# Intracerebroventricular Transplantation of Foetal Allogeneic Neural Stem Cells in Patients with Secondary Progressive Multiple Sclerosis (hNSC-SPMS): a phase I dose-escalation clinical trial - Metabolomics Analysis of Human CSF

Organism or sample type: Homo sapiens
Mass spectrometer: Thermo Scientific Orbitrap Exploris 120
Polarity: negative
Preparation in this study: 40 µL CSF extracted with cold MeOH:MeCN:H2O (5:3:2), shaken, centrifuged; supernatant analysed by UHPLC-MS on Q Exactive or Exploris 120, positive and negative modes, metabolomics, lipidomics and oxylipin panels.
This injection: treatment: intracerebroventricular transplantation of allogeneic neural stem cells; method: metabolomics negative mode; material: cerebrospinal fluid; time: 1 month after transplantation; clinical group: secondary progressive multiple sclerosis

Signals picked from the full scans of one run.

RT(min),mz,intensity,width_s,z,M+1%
3.77,403.2887,8.2e4,2,-,-
3.77,371.1202,7.8e4,4,-,-
3.77,127.0401,7.8e4,4,-,-
3.77,723.0903,7.8e4,2,-,-
3.77,103.0401,1.0e6,3,-,-
3.77,103.0037,3.2e5,2,-,-
3.77,172.9579,3.0e5,1,-,-
3.77,820.6075,2.8e5,2,1,46
3.77,117.0193,2.7e5,2,-,-
3.77,179.0350,2.2e5,3,-,-
3.77,136.8632,2.0e5,1,-,-
3.77,686.1159,1.8e5,2,1,61
3.77,232.9247,1.7e5,1,-,-
3.77,792.5761,1.7e5,2,1,51
3.77,869.6752,1.6e5,4,1,59
3.77,447.0813,1.5e5,7,-,-
3.77,163.0401,1.4e5,3,-,-
3.77,185.0431,1.4e5,1,-,-
3.77,75.0088,1.3e5,4,-,-
3.77,341.1089,1.3e5,1,-,-
3.77,269.2487,1.2e5,3,-,-
3.77,683.1726,1.2e5,4,1,59
3.77,171.0663,1.2e5,2,-,-
3.77,519.1036,1.2e5,3,-,-
3.77,140.9861,1.0e5,2,-,-
3.77,729.1418,9.4e4,1,-,-
3.77,547.4223,9.0e4,2,-,-
3.77,631.2469,8.6e4,2,-,-
3.77,179.0560,7.3e4,10,-,-
3.77,201.0768,6.5e4,2,-,-
3.77,593.1225,6.4e5,9,-,-
3.77,445.0847,5.9e5,6,-,-
3.77,830.5918,4.4e5,3,1,55
3.77,669.1749,4.4e5,2,1,47
3.77,820.5632,3.2e5,2,1,42
3.77,520.3939,3.2e5,3,-,-
3.77,116.9725,2.4e5,3,-,-
3.77,818.5921,2.1e5,2,-,-
3.77,595.1199,1.7e5,5,-,-
3.77,843.6596,1.6e5,2,1,52
3.77,92.9280,1.3e5,4,-,-
3.77,870.6229,1.3e5,2,-,-
3.77,687.5787,1.3e5,3,-,-
3.77,161.9136,1.1e5,4,-,-
3.77,94.9251,1.1e5,4,-,-
3.77,149.9447,1.1e5,8,-,-
3.77,536.3809,9.7e4,3,-,-
3.77,411.1697,8.9e4,2,-,-
3.77,743.1937,8.7e4,4,-,-
3.77,169.0870,8.6e4,2,-,-
3.77,804.6126,8.6e4,2,-,-
3.77,175.9329,8.6e4,2,-,-
3.77,130.9573,7.2e4,3,-,-
3.77,854.6280,6.3e4,2,-,-
3.78,521.1373,1.2e6,22,1,38
3.78,351.2028,6.0e5,4,-,-
3.78,655.1593,3.7e5,4,1,57
3.78,160.9355,3.3e5,3,-,-
3.78,403.3065,3.1e5,5,1,31
3.78,169.8336,2.7e5,1,-,-
3.78,167.8367,2.5e5,1,-,-
3.78,221.8005,2.2e5,2,-,-
3.78,214.8329,1.3e5,6,-,-
3.78,653.1436,1.0e5,6,-,-
3.78,103.9567,8.8e4,6,-,-
3.78,187.0976,2.6e5,2,-,-
3.78,173.0819,2.2e5,2,-,-
3.78,212.8348,1.6e5,3,-,-
3.79,223.7983,2.2e5,2,-,-
3.79,145.0507,1.6e5,4,-,-
3.79,225.7959,1.4e5,2,-,-
3.79,208.9346,1.3e5,2,-,-
3.79,535.1352,8.9e4,7,-,-
3.79,136.8633,1.6e5,2,-,-
3.79,245.8450,6.4e4,2,-,-
3.80,201.0255,1.2e6,1,1,5
3.80,234.9758,6.0e5,2,-,-
3.80,217.0030,6.0e5,1,1,6
3.80,235.9737,3.7e5,2,-,-
3.80,187.0099,2.9e5,1,-,-
3.80,223.0207,2.5e5,1,-,-
3.80,146.9660,2.4e5,1,-,-
3.80,115.0401,2.4e5,6,-,-
3.80,129.0557,2.4e5,7,-,-
3.80,236.9713,2.2e5,2,-,-
3.80,174.0020,1.8e5,1,-,-
3.80,100.9336,1.7e5,3,-,-
3.80,134.0473,1.6e5,6,-,-
3.80,119.9470,1.6e5,2,-,-
3.80,202.0263,1.3e5,2,-,-
3.80,305.0232,1.3e5,2,-,-
3.80,223.0823,1.2e5,25,-,-
3.80,291.0075,1.1e5,1,-,-
3.80,171.0275,1.0e5,2,-,-
3.80,202.9874,1.0e5,1,-,-
3.80,283.0286,9.3e4,2,-,-
3.80,146.9831,8.2e4,1,-,-
3.80,144.9235,7.3e4,2,-,-
3.80,156.9909,3.7e5,2,-,-
3.80,523.1334,2.4e5,15,-,-
3.80,269.2122,1.9e5,6,1,21
3.80,272.8833,1.7e5,1,-,-
3.80,143.0714,1.4e5,7,-,-
3.80,209.0043,8.9e4,2,-,-
3.80,297.2436,8.9e4,8,-,-
3.80,315.1813,7.1e4,2,-,-
3.80,504.1220,6.2e4,6,-,-
3.81,196.9015,6.2e5,3,-,-
3.81,171.1027,3.3e5,4,-,-
3.81,157.0871,2.5e5,5,-,-
3.81,185.1183,1.4e5,5,-,-
3.81,198.8972,1.1e6,2,-,-
3.81,103.0037,1.0e6,2,-,-
3.81,118.9245,7.6e5,1,-,-
3.81,242.1761,1.6e5,1,-,-
3.81,162.9312,9.5e4,1,-,-
3.81,100.9677,8.6e4,1,-,-
3.81,119.9244,8.3e4,1,-,-
3.81,174.9536,7.7e4,2,-,-
3.81,199.1340,7.0e4,3,-,-
3.82,98.9720,1.1e6,2,-,-
3.82,278.8703,4.4e5,1,-,-
3.82,180.9405,3.1e5,1,-,-
3.82,122.9695,2.3e5,1,-,-
3.82,96.9763,2.2e5,2,-,-
3.82,156.9974,1.8e5,2,-,-
3.82,213.1496,1.6e5,1,-,-
3.82,158.9931,1.5e5,1,-,-
3.82,161.9136,1.4e5,2,-,-
3.82,122.0724,1.4e5,3,-,-
3.82,311.1687,1.2e5,2,-,-
3.82,358.8434,9.7e4,1,-,-
3.82,416.8144,8.9e4,1,-,-
3.82,202.9289,8.8e4,2,-,-
3.82,279.8702,8.6e4,1,-,-
3.82,238.8916,7.4e4,2,-,-
3.82,516.9563,6.3e4,1,-,-
3.82,96.9601,1.3e6,2,-,-
3.82,178.9449,5.2e5,2,-,-
3.82,354.8519,3.2e5,1,1,31
3.82,176.9493,2.8e5,2,-,-
3.82,137.8919,1.7e5,3,-,-
3.82,436.8206,1.2e5,1,-,-
3.82,316.8900,1.0e5,3,-,-
3.82,196.8853,1.0e5,2,-,-
3.82,258.9179,9.9e4,2,-,-
3.82,318.8847,9.4e4,1,-,-
3.82,240.9082,9.1e4,2,-,-
3.82,216.9094,9.1e4,1,-,-
3.82,244.9395,9.0e4,2,-,-
3.82,320.8805,8.9e4,1,-,-
3.82,372.8624,7.3e4,2,-,-
3.82,573.1044,6.6e4,2,-,-
3.82,227.1653,6.5e4,2,-,-
3.82,158.9254,6.2e4,2,-,-
3.82,135.8948,5.2e5,4,-,-
3.82,236.9160,2.5e5,2,-,-
3.82,238.9121,2.5e5,2,-,-
3.82,340.7960,2.3e5,2,1,20
3.82,352.8562,2.3e5,2,-,-
3.82,337.7965,1.5e5,3,-,-
3.82,290.9032,1.4e5,2,-,-
3.82,334.7975,1.4e5,3,-,-
3.82,143.1077,1.0e5,6,-,-
3.82,256.9223,8.5e4,2,-,-
3.82,292.8995,8.0e4,2,-,-
3.82,575.1036,7.6e4,1,-,-
3.82,173.0091,6.9e4,2,-,-
3.83,257.1759,5.3e5,1,1,16
3.83,157.1234,4.0e5,2,-,-
3.83,132.9002,2.4e5,5,-,-
3.83,238.8701,2.2e5,4,-,-
3.83,234.8721,2.0e5,6,-,-
3.83,338.7953,1.5e5,3,-,-
3.83,339.7962,1.1e5,2,-,-
3.83,336.7958,9.1e4,2,-,-
3.83,325.1844,8.1e4,2,-,-
3.83,133.0143,7.3e4,18,-,-
3.83,65.0145,6.2e5,3,-,-
3.83,240.8708,3.3e5,6,-,-
3.83,88.9881,2.6e5,5,-,-
3.83,162.8935,2.5e5,4,-,-
3.83,159.8939,1.6e5,4,-,-
3.83,242.8727,1.4e5,3,-,-
3.83,161.8941,1.1e5,4,-,-
3.83,164.8955,1.1e5,4,-,-
3.84,171.1391,4.5e5,2,1,8
3.84,147.9465,2.1e5,8,-,-
3.84,132.9294,1.8e5,6,-,-
3.84,236.8705,1.4e5,4,-,-
3.84,239.8715,1.2e5,5,-,-
3.84,237.8712,2.0e5,5,-,-
3.84,271.2279,9.1e4,4,-,-
3.85,130.9312,3.8e5,6,-,-
3.85,185.1547,1.4e5,3,-,-
3.85,93.0207,1.2e5,8,-,-
3.85,116.9343,2.4e5,8,-,-
3.85,203.8689,7.6e4,4,-,-
3.86,155.0018,6.1e5,18,-,-
3.86,114.9363,5.9e5,9,-,-
3.86,339.0029,1.0e5,11,-,-
3.87,199.1704,2.0e5,2,-,-
3.87,176.8953,9.7e4,9,-,-
3.87,99.0064,2.4e5,11,-,-
3.87,118.9269,2.2e5,17,-,-
3.89,213.1860,1.1e5,6,-,-
3.89,204.9706,1.0e5,5,-,-
3.89,195.9058,8.0e5,13,1,9
3.89,383.1895,4.1e5,3,1,22
3.89,329.2698,1.3e5,3,1,24
3.89,225.1860,1.1e5,2,-,-
3.89,365.2673,7.2e4,2,-,-
3.90,379.2520,7.7e4,3,-,-
3.91,220.9136,1.5e5,37,-,-
3.91,389.0765,8.6e4,29,1,37
3.91,272.8832,5.6e5,11,-,-
3.91,222.9368,7.1e4,6,-,-
3.91,350.8605,6.8e4,9,-,-
3.91,273.8831,1.5e5,7,-,-
3.92,196.9047,7.3e4,1,-,-
3.92,239.2016,6.6e4,6,-,-
3.93,227.2017,2.4e5,15,-,-
3.94,192.9114,2.6e5,13,-,-
3.94,78.9591,1.0e5,18,-,-
3.97,103.0401,2.7e5,5,-,-
3.99,93.0207,1.2e5,14,-,-
3.99,196.8949,8.2e4,10,-,-
4.00,156.9211,1.2e5,38,-,-
4.00,191.0198,4.1e5,16,1,9
4.00,217.8539,1.5e5,10,-,-
4.00,161.1004,1.3e5,15,-,-
4.00,295.8312,6.8e4,9,-,-
4.01,214.8593,8.5e4,9,-,-
4.01,96.9697,3.3e5,20,-,-
4.02,216.8538,7.1e5,10,-,-
4.02,294.8311,2.8e5,8,-,-
4.03,236.8780,7.9e4,19,-,-
4.04,256.8463,3.1e5,16,-,-
4.04,264.9520,6.4e4,20,-,-
4.05,257.8464,7.0e4,14,-,-
4.06,149.0096,1.9e5,9,-,-
4.06,65.0145,5.0e5,13,-,-
4.08,83.0251,1.0e5,7,-,-
4.09,167.0377,1.3e5,28,-,-
4.17,286.9737,1.3e5,9,-,-
4.17,100.9857,1.1e5,10,-,-
4.17,228.9319,6.4e4,7,-,-
4.18,181.0095,2.0e5,8,-,-
4.18,270.9425,1.1e5,9,-,-
4.18,310.9350,1.0e5,6,-,-
4.18,352.9454,9.7e4,7,-,-
4.18,176.9837,7.7e4,18,-,-
4.18,182.9887,7.3e4,8,-,-
4.18,392.9381,6.4e4,5,-,-
4.18,204.9706,2.5e5,12,-,-
4.18,246.9812,2.1e5,10,1,8
4.18,116.9725,2.0e5,27,-,-
4.18,142.0203,1.4e5,6,-,-
4.18,162.9601,8.6e4,14,-,-
4.19,368.9767,6.5e4,6,-,-
4.19,328.9844,7.3e4,8,-,-
4.20,149.0096,1.4e5,31,-,-
4.20,156.9909,1.1e5,8,-,-
4.23,93.0207,1.1e5,2,-,-
4.24,106.0411,1.4e5,15,-,-
4.24,91.0302,6.8e4,14,-,-
4.38,93.0207,1.2e5,2,-,-
4.41,93.0207,1.1e5,2,-,-
4.49,93.0207,1.2e5,8,-,-
4.51,68.0142,1.7e5,35,-,-
4.57,93.0207,1.1e5,2,-,-
4.57,74.0248,2.0e5,29,-,-
4.57,75.0088,1.3e5,15,-,-
4.60,93.0207,1.1e5,3,-,-
4.65,93.0207,1.2e5,4,-,-
4.65,124.0404,6.6e4,45,-,-
4.66,121.0295,6.4e4,3,-,-
4.70,93.0207,1.1e5,1,-,-
4.71,93.0207,1.2e5,1,-,-
4.82,75.0088,1.7e5,14,-,-
4.82,124.0404,6.5e4,9,-,-
4.90,93.0207,1.1e5,2,-,-
4.97,87.0088,1.0e5,3,-,-
